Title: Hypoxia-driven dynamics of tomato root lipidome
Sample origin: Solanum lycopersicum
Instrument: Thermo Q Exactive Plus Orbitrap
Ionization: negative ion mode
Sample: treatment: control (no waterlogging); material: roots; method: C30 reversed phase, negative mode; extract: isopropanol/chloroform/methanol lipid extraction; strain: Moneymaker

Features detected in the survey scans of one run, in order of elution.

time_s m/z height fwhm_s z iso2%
744 614.5008 1.2e5 11 1 -
745 743.4869 9.0e4 15 - -
750 465.3738 8.5e5 11 1 7
753 975.4914 8.1e4 17 - -
757 754.5035 1.5e5 9 1 -
757 816.5321 8.6e4 17 - -
757 772.5168 8.2e4 15 1 -
758 766.5442 1.2e5 12 - -
759 719.4875 3.6e5 13 1 13
763 100.9323 8.4e5 10 - -
763 537.4316 2.8e5 8 1 7
763 661.4417 1.7e5 14 1 18
763 947.5947 1.4e5 8 1 -
763 889.5306 8.0e4 9 1 -
764 985.6109 7.8e5 9 1 17
764 791.5310 1.6e5 8 1 -
764 765.5162 1.4e5 8 - -
766 585.4315 3.2e5 10 1 -
766 557.3783 1.9e5 11 1 -
766 578.4195 1.2e5 10 1 -
766 775.5664 7.8e4 10 - -
769 951.2346 3.6e5 18 1 79
769 112.9800 1.1e5 13 - -
771 840.5456 4.6e5 10 1 15
771 726.5509 2.5e5 13 1 17
771 113.0231 2.0e5 13 - -
771 695.4667 9.5e4 19 1 -
772 859.5345 4.9e5 15 1 13
772 886.5358 4.8e5 13 1 21
772 767.5321 4.3e5 11 1 14
772 758.4986 3.9e5 11 1 10
772 189.9204 2.7e5 15 - -
772 814.5611 2.4e5 11 1 10
772 112.9805 1.1e5 30 - -
774 571.3942 3.1e5 10 1 -
774 118.9256 1.2e5 20 - -
774 775.5914 1.1e5 8 1 -
776 325.0589 4.4e5 11 1 10
776 134.8936 3.9e5 8 - -
776 739.4859 1.2e5 6 1 -
777 101.9323 2.4e5 18 - -
777 643.1789 9.0e4 7 1 -
779 258.9008 6.2e5 8 - -
779 212.9104 4.9e5 15 - -
779 200.8583 3.1e5 8 - -
779 118.9229 1.7e5 18 - -
779 212.8491 1.5e5 8 - -
779 259.9007 1.2e5 8 - -
779 483.2785 1.1e5 7 - -
779 132.8990 1.1e5 8 - -
779 209.8493 1.1e5 7 - -
779 137.8907 9.0e4 7 - -
779 206.8502 8.6e4 7 - -
779 336.8558 8.6e4 8 - -
779 210.8484 8.6e4 8 - -
779 201.8585 8.5e4 7 - -
780 136.8904 6.5e5 8 - -
780 135.8936 2.4e5 8 - -
782 842.4284 1.5e5 8 - -
782 843.4325 1.5e5 8 1 -
782 838.4339 1.4e5 7 1 -
784 887.4386 8.6e4 18 - -
787 471.3416 6.8e5 12 1 -
787 707.4870 1.5e5 14 - -
787 517.3471 1.4e5 10 1 -
787 561.5236 8.3e4 7 - -
788 127.0388 9.0e4 226 - -
790 760.5581 2.0e5 10 1 -
790 852.5755 1.3e5 14 1 -
790 831.5309 1.2e5 11 1 -
791 737.8624 7.8e4 15 - -
792 767.5308 9.2e4 13 - -
794 598.5058 4.7e5 12 1 10
794 599.4254 1.0e5 13 - -
796 739.4538 9.4e4 14 1 -
797 146.9224 2.3e5 57 - -
797 753.5422 1.7e5 10 1 -
797 112.9800 1.1e5 9 - -
799 756.5188 5.6e5 13 1 12
799 596.4900 3.9e5 14 1 -
799 664.4772 1.0e5 8 1 -
800 771.5194 1.2e5 14 - -
804 707.4873 1.9e5 12 1 -
805 835.5584 2.2e5 12 1 -
805 112.9447 1.1e5 26 - -
808 859.5344 2.8e5 12 1 13
808 756.5638 1.2e5 11 1 -
810 973.6110 5.3e5 12 1 19
810 776.5451 3.6e5 14 1 13
811 625.4411 2.8e5 14 1 -
811 798.5286 2.6e5 8 1 -
811 112.9801 1.7e5 19 - -
815 114.9327 3.4e5 11 - -
815 599.4257 2.2e5 13 1 -
816 571.3940 2.9e5 13 1 -
816 557.3782 1.0e5 10 1 -
816 181.0862 9.8e4 427 - -
818 772.5136 3.3e5 13 1 12
818 739.5410 2.0e5 11 - -
818 112.9801 1.6e5 19 - -
818 786.5744 1.6e5 15 1 -
818 781.5477 1.0e5 10 - -
818 631.4155 8.8e4 11 - -
819 585.4097 3.6e5 13 1 9
819 112.9883 1.8e5 35 - -
819 112.9459 1.6e5 21 - -
819 537.4315 1.6e5 11 1 -
819 187.8881 1.0e5 19 - -
819 160.8917 9.7e4 23 - -
819 101.9227 9.1e4 19 - -
821 156.9800 6.6e5 23 1 15
821 793.5145 4.0e5 13 1 16
821 764.5235 2.7e5 11 1 -
821 130.9278 2.5e5 19 - -
821 216.8534 1.4e5 41 - -
821 134.9206 1.4e5 21 - -
821 226.9782 1.3e5 19 - -
821 173.9254 1.1e5 27 - -
821 127.0388 1.0e5 40 - -
821 156.8938 8.9e4 23 - -
821 341.8575 8.7e4 19 - -
821 101.9400 8.1e4 21 - -
823 212.9104 8.5e5 19 - -
823 113.9249 5.8e5 21 - -
823 133.9224 5.3e5 21 1 -
823 189.9204 4.6e5 21 - -
823 101.9323 4.4e5 19 - -
823 142.9279 4.4e5 19 - -
823 222.8778 4.1e5 23 - -
823 114.9327 3.8e5 11 - -
823 145.9301 3.0e5 21 - -
823 220.8771 2.7e5 21 - -
823 113.0231 2.6e5 36 - -
823 340.2364 1.9e5 70 - -
823 160.9174 1.7e5 18 - -
823 218.8775 1.4e5 21 - -
823 162.8924 1.4e5 21 - -
823 303.8987 1.4e5 13 - -
823 118.9352 1.1e5 21 - -
823 102.9305 1.1e5 18 - -
823 128.9273 1.0e5 18 - -
823 188.8870 9.2e4 21 - -
823 342.8552 9.2e4 18 - -
823 115.9600 8.5e4 19 - -
823 819.5302 8.2e4 13 1 -
824 258.9008 7.9e5 15 - -
824 134.8934 5.2e5 21 - -
824 200.8583 3.9e5 16 - -
824 219.8782 2.6e5 19 - -
824 216.8792 2.1e5 21 - -
824 231.9314 1.8e5 39 - -
824 131.9144 1.7e5 23 - -
824 259.9007 1.6e5 15 - -
824 136.8905 1.6e5 21 - -
824 224.8799 1.5e5 21 - -
824 190.8877 1.5e5 23 - -
824 221.8784 1.4e5 25 - -
824 336.8557 1.3e5 15 - -
824 199.8504 1.3e5 13 - -
824 643.1787 1.3e5 18 1 -
824 213.9103 1.0e5 19 - -
824 158.9676 9.5e4 23 - -
824 334.8549 9.5e4 15 - -
824 160.9344 9.5e4 16 - -
824 112.9976 9.4e4 6 - -
824 201.8584 9.3e4 16 - -
824 206.9722 9.0e4 21 - -
824 184.8890 8.2e4 23 - -
824 330.8571 8.0e4 11 - -
824 159.0394 7.9e4 23 - -
826 597.4099 3.6e5 10 1 -
826 112.9805 2.0e5 22 - -
826 112.9444 1.4e5 11 - -
826 643.4150 8.7e4 8 - -
827 752.5240 7.3e5 13 1 14
827 774.5733 8.2e4 15 - -
829 764.5460 3.1e5 11 1 -
829 146.9224 2.3e5 48 - -
829 112.9978 9.8e4 9 - -
832 728.5152 2.1e5 16 - -
834 569.4366 1.2e5 9 1 -
835 617.3992 1.1e5 12 - -
835 951.4899 9.7e4 16 - -
836 571.3941 4.7e5 12 1 9
838 756.5189 2.8e5 15 1 16
838 113.0231 1.0e5 4 - -
839 743.5488 1.0e5 5 - -
841 742.5393 1.4e5 5 - -
845 688.4926 8.5e5 9 1 11
845 767.5317 3.0e5 7 1 11
845 770.5353 8.3e4 13 1 -
846 797.5426 4.4e5 9 1 14
846 113.0231 1.8e5 8 - -
846 106.8476 1.2e5 8 - -
850 112.9800 1.3e5 14 - -
851 790.5613 3.0e5 15 1 14
851 840.5765 7.9e4 8 1 -
853 835.5347 5.4e5 13 1 16
853 397.3688 2.4e5 13 1 -
853 529.5313 1.4e5 11 1 -
